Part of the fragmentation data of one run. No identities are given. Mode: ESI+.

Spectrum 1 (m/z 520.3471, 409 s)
86.0979 (4), 104.1083 (21), 125.0012 (7), 184.0757 (100), 185.0788 (6), 258.1140 (3), 337.2787 (3), 502.3362 (4), 520.3468 (18)

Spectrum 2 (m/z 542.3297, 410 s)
86.0984 (3), 104.1083 (27), 105.1111 (2), 146.9837 (17), 184.0759 (3), 337.2119 (3), 337.2801 (9), 473.2073 (2), 483.2553 (100), 484.2582 (24), 485.2667 (2), 542.3300 (16)

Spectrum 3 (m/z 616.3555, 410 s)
122.0634 (6), 125.9913 (3), 140.0740 (11), 152.0718 (3), 170.0834 (6), 188.0944 (27), 189.1009 (4), 206.1081 (9), 220.0390 (8), 250.0503 (3), 276.0651 (3), 294.0837 (7), 313.2782 (100), 314.2809 (21), 393.9745 (8), 413.9812 (4), 415.9766 (5), 437.1988 (7), 438.2017 (3), 455.9945 (10), 475.9991 (7), 477.9933 (12), 498.2599 (4), 514.2999 (17), 515.3088 (3), 532.3133 (37), 533.3154 (12), 540.0146 (28), 558.0187 (8), 562.3364 (4), 580.3329 (4), 598.3569 (3)

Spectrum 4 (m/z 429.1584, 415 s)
83.0503 (32), 109.0661 (9), 113.0610 (16), 133.0663 (62), 137.0618 (46), 147.0483 (10), 149.0619 (20), 151.0778 (15), 161.0609 (24), 165.0565 (25), 176.0503 (10), 177.0562 (37), 179.0717 (30), 189.0938 (34), 191.0725 (100), 192.0773 (15), 193.0857 (11), 207.0672 (60), 207.1030 (23), 208.0758 (12), 209.0824 (96), 210.0857 (10), 217.0882 (16), 218.0943 (21), 219.1035 (55), 220.1059 (10), 221.0826 (10), 233.0851 (12), 233.1195 (22), 235.0628 (40), 235.1025 (15), 247.0969 (18), 261.1156 (14), 263.0928 (9), 291.1293 (12), 329.1031 (37)

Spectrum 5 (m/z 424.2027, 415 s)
105.0703 (8), 133.0666 (45), 134.0693 (10), 137.0619 (24), 138.0692 (6), 147.0459 (8), 149.0595 (24), 151.0777 (10), 161.0593 (15), 161.0963 (6), 165.0564 (21), 176.0492 (21), 177.0551 (32), 179.0725 (27), 189.0930 (24), 191.0733 (100), 192.0768 (13), 205.0916 (7), 207.0673 (62), 207.1049 (12), 208.0743 (16), 209.0834 (86), 210.0879 (7), 217.0887 (21), 218.0963 (12), 219.0679 (9), 219.1046 (72), 221.0805 (11), 233.0868 (11), 233.1198 (15), 235.0632 (48), 235.1048 (14), 246.0883 (7), 247.1010 (19), 261.1154 (16), 289.1049 (9)

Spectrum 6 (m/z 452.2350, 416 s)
98.9854 (2), 155.0115 (3), 195.0891 (3), 239.2370 (3), 282.2828 (19), 283.2878 (2), 313.2781 (100), 314.2820 (14), 315.2853 (2)

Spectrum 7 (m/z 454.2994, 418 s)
155.0126 (4), 239.2399 (3), 282.2830 (16), 283.2861 (4), 313.2780 (100), 314.2813 (22), 315.2851 (3)

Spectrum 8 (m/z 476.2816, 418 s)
120.9677 (6), 145.9984 (3), 176.9948 (2), 195.0057 (13), 308.9509 (3), 313.2781 (38), 314.2825 (8), 326.9576 (2), 353.2705 (3), 364.9767 (3), 415.2267 (8), 416.2346 (3), 431.1926 (2), 433.2391 (100), 434.2416 (25), 435.2418 (3), 449.2063 (9), 467.2195 (4), 476.2802 (7)

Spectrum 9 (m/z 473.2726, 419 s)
120.9680 (4), 146.0004 (2), 190.9660 (2), 195.0050 (11), 228.9824 (4), 308.9476 (6), 313.2788 (42), 314.2807 (7), 326.9627 (4), 353.2702 (4), 364.9810 (3), 415.2265 (13), 416.2351 (2), 433.2386 (100), 434.2426 (14), 449.2038 (7), 450.2098 (3), 467.2161 (8), 468.2176 (3)

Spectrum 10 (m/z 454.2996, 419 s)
95.0869 (2), 98.9850 (3), 155.0120 (4), 239.2410 (3), 282.2828 (18), 283.2864 (4), 313.2782 (100), 314.2816 (21), 315.2846 (2)

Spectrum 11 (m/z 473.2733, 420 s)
120.9667 (9), 146.0006 (5), 195.0043 (14), 313.2770 (33), 314.2809 (8), 353.2667 (9), 415.2270 (10), 433.2366 (100), 434.2372 (8), 467.2159 (5)

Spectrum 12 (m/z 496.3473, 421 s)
86.0976 (4), 104.1083 (20), 125.0012 (7), 184.0758 (100), 185.0789 (6), 258.1136 (3), 313.2780 (5), 478.3363 (5), 496.3472 (20)

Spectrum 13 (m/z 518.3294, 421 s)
86.0984 (4), 104.1083 (30), 105.1117 (2), 146.9831 (16), 184.0752 (3), 313.2777 (20), 314.2812 (6), 415.2281 (2), 459.2555 (100), 460.2591 (27), 461.2609 (4), 478.3385 (5), 479.3402 (2), 515.3247 (3), 518.3281 (14)

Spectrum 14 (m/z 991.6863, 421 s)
104.1083 (7), 184.0758 (15), 478.3348 (4), 496.3471 (100), 497.3510 (26), 498.3518 (5), 991.6871 (17)

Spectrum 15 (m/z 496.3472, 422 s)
86.0976 (4), 104.1082 (21), 125.0013 (7), 184.0757 (100), 185.0786 (6), 258.1133 (3), 313.2778 (5), 478.3368 (4), 496.3470 (16)

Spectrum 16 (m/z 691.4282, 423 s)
123.0430 (7), 189.1664 (2), 217.1615 (3), 235.1719 (3), 257.1547 (81), 258.1576 (14), 275.1657 (16), 276.1693 (3), 357.2087 (100), 358.2119 (23), 359.2181 (3)

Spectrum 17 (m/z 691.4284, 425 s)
123.0434 (3), 161.1347 (2), 201.1278 (4), 257.1554 (5), 259.1703 (8), 357.2090 (6), 359.2241 (100), 360.2281 (13), 361.2388 (11)

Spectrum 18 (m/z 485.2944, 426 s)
95.0863 (2), 98.9856 (6), 155.0117 (13), 173.0223 (6), 239.2387 (3), 313.2779 (100), 314.2807 (23), 315.2881 (2)

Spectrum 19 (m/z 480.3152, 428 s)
95.0860 (3), 97.1015 (3), 135.1188 (3), 149.1355 (4), 155.0153 (4), 173.0207 (2), 247.2465 (2), 265.2570 (4), 308.2989 (17), 309.3038 (7), 313.2761 (7), 339.2432 (4), 339.2936 (100), 340.2966 (33), 341.3019 (4), 461.2108 (12), 462.2172 (2)

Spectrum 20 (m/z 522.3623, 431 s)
86.0976 (4), 104.1083 (22), 125.0004 (6), 184.0756 (100), 185.0789 (6), 258.1127 (2), 339.2930 (4), 504.3514 (4), 522.3629 (22)

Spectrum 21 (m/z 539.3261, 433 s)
195.0922 (2), 242.2872 (22), 243.2908 (4), 278.1505 (1), 539.3259 (100)

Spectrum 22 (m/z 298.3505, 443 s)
156.1786 (2), 158.1919 (15), 159.1959 (2), 186.2245 (12), 298.3496 (100)

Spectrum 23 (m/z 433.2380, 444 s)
120.9675 (8), 176.9959 (4), 195.0049 (30), 313.2771 (73), 314.2801 (19), 315.2867 (5), 353.2746 (8), 415.2258 (11), 433.2375 (100)

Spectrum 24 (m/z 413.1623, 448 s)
83.0496 (27), 98.9859 (26), 109.1058 (6), 155.0125 (49), 173.0240 (10), 191.0717 (6), 239.2426 (9), 313.2787 (100), 314.2803 (20), 315.2844 (11), 335.1947 (9), 353.2048 (13)

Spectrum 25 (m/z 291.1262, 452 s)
83.0504 (52), 84.0524 (3), 103.0550 (3), 105.0715 (9), 115.0548 (5), 118.0433 (17), 131.0502 (3), 133.0660 (100), 134.0684 (10), 137.0604 (5), 143.0590 (3), 146.0368 (3), 147.0448 (5), 149.0589 (3), 151.0786 (2), 161.0614 (13), 176.0496 (8), 179.0737 (2), 191.0722 (44), 192.0772 (6), 209.0840 (5)

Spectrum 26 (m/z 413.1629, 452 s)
83.0502 (100), 84.0543 (5), 98.9859 (3), 105.0712 (3), 133.0666 (16), 137.0618 (2), 155.0124 (5), 161.0620 (5), 176.0523 (3), 189.0953 (3), 191.0724 (29), 192.0769 (4), 209.0847 (5), 219.1021 (3), 291.1274 (12), 313.1086 (15), 313.2774 (3)

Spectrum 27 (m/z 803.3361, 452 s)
83.0502 (25), 291.1263 (100), 292.1298 (19), 293.1322 (3), 313.1087 (39), 314.1118 (7), 331.1199 (4), 413.1625 (60), 414.1665 (14), 415.1700 (2)

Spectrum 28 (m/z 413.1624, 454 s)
83.0506 (100), 84.0519 (6), 133.0667 (15), 155.0118 (11), 161.0608 (3), 179.0699 (3), 191.0726 (18), 209.0784 (5), 245.1151 (3), 291.1248 (8), 313.1082 (7), 313.2787 (9)

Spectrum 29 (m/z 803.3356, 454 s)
83.0503 (31), 291.1264 (100), 292.1295 (19), 293.1328 (2), 313.1081 (39), 314.1119 (7), 331.1195 (4), 365.1107 (2), 413.1629 (52), 414.1643 (14)

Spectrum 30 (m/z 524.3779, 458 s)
86.0975 (3), 104.1081 (23), 125.0011 (5), 184.0751 (100), 185.0780 (6), 258.1128 (3), 341.3094 (5), 506.3656 (5), 524.3770 (24)

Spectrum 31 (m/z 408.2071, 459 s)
83.0497 (100), 84.0528 (8), 133.0663 (12), 161.0612 (8), 191.0724 (24), 192.0759 (5), 209.0852 (10), 217.1220 (5), 291.1252 (48), 292.1287 (9), 313.2788 (5)

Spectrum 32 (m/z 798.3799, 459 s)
83.0503 (27), 291.1259 (100), 292.1298 (12), 313.1090 (29), 314.1125 (2), 413.1625 (17)

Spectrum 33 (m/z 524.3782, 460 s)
86.0978 (4), 104.1083 (19), 125.0007 (8), 184.0752 (100), 185.0785 (5), 258.1145 (3), 341.3085 (5), 506.3674 (5), 524.3773 (22)

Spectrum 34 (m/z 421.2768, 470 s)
98.9859 (31), 116.9964 (4), 137.0003 (2), 155.0120 (100), 156.0159 (4), 183.0427 (68), 184.0467 (4), 185.0479 (2), 203.0514 (3), 365.1081 (4)

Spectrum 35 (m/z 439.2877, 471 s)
95.0880 (2), 98.9850 (17), 127.0167 (20), 155.0114 (45), 183.0431 (35), 201.0552 (6), 239.2390 (2), 257.2503 (2), 283.2607 (3), 313.2779 (100), 314.2816 (20), 315.2845 (2), 340.3242 (8)

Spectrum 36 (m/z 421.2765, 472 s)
98.9851 (29), 116.9955 (2), 137.0017 (2), 155.0117 (100), 156.0128 (3), 183.0429 (55), 184.0477 (3), 203.0535 (4), 365.1071 (5)

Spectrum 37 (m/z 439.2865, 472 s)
85.1030 (3), 95.0863 (2), 98.9854 (20), 109.1035 (2), 116.9953 (2), 123.1180 (2), 127.0162 (19), 155.0119 (39), 183.0435 (32), 184.0460 (2), 201.0542 (8), 239.2405 (3), 283.2674 (4), 313.2769 (100), 314.2798 (18), 315.2833 (3), 340.3275 (5)

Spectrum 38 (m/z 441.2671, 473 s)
83.0863 (2), 85.1018 (2), 95.0867 (4), 98.9854 (22), 105.0701 (5), 109.1032 (3), 116.9957 (2), 119.0864 (4), 123.0425 (3), 127.0173 (20), 155.0122 (45), 161.1329 (5), 183.0437 (35), 201.0542 (8), 239.2418 (3), 241.1613 (2), 257.2511 (4), 313.2769 (100), 314.2808 (17), 315.2821 (3), 340.3253 (4), 341.2086 (3), 342.2129 (2)

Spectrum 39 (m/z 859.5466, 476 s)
119.0864 (2), 123.0426 (33), 141.0536 (3), 161.1346 (11), 201.1652 (2), 241.1588 (22), 242.1624 (4), 283.1699 (80), 284.1733 (15), 285.1776 (2), 301.1805 (5), 313.2766 (2), 341.2131 (66), 342.2171 (14), 441.2662 (100), 442.2696 (27), 443.2741 (5)

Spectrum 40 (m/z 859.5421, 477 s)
105.0716 (3), 119.0865 (4), 123.0425 (56), 124.0460 (3), 141.0531 (4), 161.1344 (16), 162.1395 (3), 241.1572 (26), 242.1619 (5), 259.1730 (3), 283.1698 (90), 284.1739 (20), 301.1805 (6), 313.2818 (2), 341.2128 (80), 342.2155 (20), 359.2262 (2), 441.2658 (100), 442.2701 (29), 443.2757 (6)

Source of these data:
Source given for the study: food metagenome
Acquired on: maXis
Study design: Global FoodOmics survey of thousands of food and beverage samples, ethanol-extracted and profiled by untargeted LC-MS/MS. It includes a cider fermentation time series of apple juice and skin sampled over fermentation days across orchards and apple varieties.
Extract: ethanol-water
Material: beverage
Method: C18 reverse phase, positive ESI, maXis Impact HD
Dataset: GFOP - Food - Plate1-26;28
